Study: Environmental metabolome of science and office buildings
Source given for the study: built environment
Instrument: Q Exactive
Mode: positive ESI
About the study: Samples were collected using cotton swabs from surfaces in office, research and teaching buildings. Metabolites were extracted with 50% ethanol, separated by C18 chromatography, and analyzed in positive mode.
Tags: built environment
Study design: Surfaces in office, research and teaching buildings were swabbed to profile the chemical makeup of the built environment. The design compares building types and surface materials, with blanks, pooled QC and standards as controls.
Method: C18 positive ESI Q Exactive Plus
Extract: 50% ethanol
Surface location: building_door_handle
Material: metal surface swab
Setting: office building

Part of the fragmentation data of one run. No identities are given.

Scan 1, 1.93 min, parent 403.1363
strong (>30%): 403.132
medium (5-30%): 89.060 133.086 140.068 252.087 357.211 362.872
weak (<5%): 119.075 207.857

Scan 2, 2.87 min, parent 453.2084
strong (>30%): 453.209
weak (<5%): 435.220

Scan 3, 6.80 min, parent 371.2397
strong (>30%): 371.239
weak (<5%): 57.070 69.070 81.070 83.085 89.060 95.085 97.101 105.033 109.101 125.096 127.112 163.075 189.112

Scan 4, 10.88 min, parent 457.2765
strong (>30%): 457.277
weak (<5%): 57.070 89.060 227.149 250.810 312.904 406.048

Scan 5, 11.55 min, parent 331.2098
strong (>30%): 331.208
weak (<5%): 56.050 58.065 71.019 91.054 115.152 124.087 149.059 165.113 240.269 291.206

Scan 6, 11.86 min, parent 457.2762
strong (>30%): 457.277
weak (<5%): 184.889 249.721

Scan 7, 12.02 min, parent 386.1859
strong (>30%): 358.191
medium (5-30%): 359.194 386.183
weak (<5%): 90.977

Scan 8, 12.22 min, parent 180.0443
strong (>30%): 56.965 97.991 113.964 116.972 139.988
medium (5-30%): 72.937 98.961 111.968 116.002 129.979 131.974 139.018 139.964 148.962 152.995 154.990 157.974
weak (<5%): 70.942 90.948 134.012 147.044 171.977

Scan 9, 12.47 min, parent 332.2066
strong (>30%): 149.060
medium (5-30%): 105.033 150.062 219.876 228.873 236.879 246.884 253.881 254.889 264.872 266.873 267.874 268.869 276.898 281.876 282.883 284.885 285.884 286.880 308.899 309.867 309.904
